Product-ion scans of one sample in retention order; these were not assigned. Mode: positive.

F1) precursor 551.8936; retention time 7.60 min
117.092  100
233.172  45
175.130  33
389.247  31
505.337  31
291.216  30
157.121  28
203.109  25
447.291  25
506.344  20
223.135  18
419.999  17
448.306  16
524.857  15
487.321  14
403.245  13
319.690  12
87.045  12
331.212  12
198.137  11
333.779  11
545.382  11
371.239  11
325.881  11
347.171  11

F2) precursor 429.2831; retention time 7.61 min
429.283  100
203.111  21
350.710  12
213.081  8
332.229  7
238.063  7
311.296  7
293.127  6
319.794  6
427.773  6
164.988  6
117.087  6
334.755  6
214.118  6
371.232  6
148.940  5
263.190  5
261.149  5
320.791  5
426.273  5
329.774  5
148.958  5
413.821  5
305.862  5

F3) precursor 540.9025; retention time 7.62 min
117.091  100
175.133  70
447.299  38
233.177  24
313.203  23
255.152  14
118.092  13
389.251  13
505.349  13
371.230  11
487.332  11
158.125  11
372.248  10
116.082  10
192.991  9
331.216  9
395.723  9
468.812  9
357.163  9
341.837  8
317.250  8
352.833  8
463.703  8
488.329  8
404.219  8
506.346  8
118.000  8
195.018  8

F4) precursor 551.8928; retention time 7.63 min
429.280  100
117.093  85
175.132  85
389.247  84
371.244  70
505.333  63
545.369  54
331.208  53
447.294  47
313.203  41
233.174  39
506.330  29
157.122  28
488.334  27
405.208  22
314.194  21
203.109  20
273.171  20
464.951  19
295.187  19

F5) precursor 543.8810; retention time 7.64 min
117.091  100
389.250  92
447.294  90
313.200  73
233.174  70
429.276  62
371.241  50
331.210  46
505.331  43
175.131  40
255.160  27
291.225  26
487.323  26
390.261  23
506.342  22
273.171  21
448.304  21
115.076  20
372.249  18
157.124  17
332.210  17
119.097  16
108.088  15
197.112  14
99.041  14
186.120  14

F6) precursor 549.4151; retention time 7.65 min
117.091  100
447.292  73
389.246  62
313.195  57
233.173  50
175.132  47
157.121  43
429.285  39
546.354  33
505.339  28
331.211  26
487.318  26
291.214  25
255.160  23
371.238  22
506.349  16
432.219  15
446.271  15
252.186  15
347.185  14
488.318  14
377.728  14
120.082  14
545.358  13
546.856  13
231.090  13
390.256  12

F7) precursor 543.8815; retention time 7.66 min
117.091  100
447.291  97
389.250  89
175.132  53
505.335  46
429.282  42
371.240  40
313.198  33
448.291  30
255.158  26
331.208  20
157.123  20
233.178  19
503.323  19
445.280  17
487.319  16
273.167  16
390.258  16
387.234  14
176.138  13
332.210  11
255.190  8

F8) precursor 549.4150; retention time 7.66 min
447.293  100
233.175  99
389.249  94
117.092  92
546.858  54
175.131  50
115.078  43
313.197  34
331.208  29
505.343  28
429.289  27
487.318  22
390.257  21
371.246  21
215.159  18
367.267  17
157.121  16
349.271  16
448.297  16
354.251  15
463.260  15
173.085  14
117.136  14
131.068  13
546.345  13

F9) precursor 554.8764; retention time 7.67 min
554.871  100
447.294  9
389.254  7
117.090  5
448.298  5
551.863  4
429.288  4
331.210  4
505.345  4
313.201  4
115.077  3
553.347  3
371.240  3
133.088  3
390.254  3
234.177  2
449.295  2
332.214  2
488.315  2
552.368  2
203.110  1
371.753  1
197.115  1

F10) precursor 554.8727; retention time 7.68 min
554.872  100
447.294  10
389.252  9
505.334  7
371.242  5
313.200  5
390.259  5
331.209  4
506.339  4
429.284  3
448.295  3
553.359  3
273.166  2
233.173  2
552.374  2
295.108  2
139.113  2
487.329  2
490.706  2
503.314  2
553.016  2
157.121  2
391.256  1
359.035  1
464.889  1
545.370  1
177.113  1

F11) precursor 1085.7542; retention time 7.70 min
1085.754  100
117.092  4
1081.802  3
1082.798  2
1083.754  2
937.534  2
615.801  2
1083.709  2
233.175  2
1059.968  2
133.090  2
890.141  1
959.987  1
510.791  1
291.212  1
295.218  1
329.242  1

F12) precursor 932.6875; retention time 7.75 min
157.122  100
932.692  61
215.164  17
99.080  14
158.128  10
274.206  10
625.454  9
117.089  9
716.971  8
173.064  8
291.221  8
282.818  7
915.651  7
134.087  7
583.416  7
297.118  7
369.879  7
273.208  7
474.271  6
335.040  6
115.076  6
233.188  6
474.704  6
734.482  6
231.125  6
868.511  6
531.128  6
832.822  6

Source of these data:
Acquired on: impact
Method: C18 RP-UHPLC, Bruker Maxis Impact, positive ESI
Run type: blank
Data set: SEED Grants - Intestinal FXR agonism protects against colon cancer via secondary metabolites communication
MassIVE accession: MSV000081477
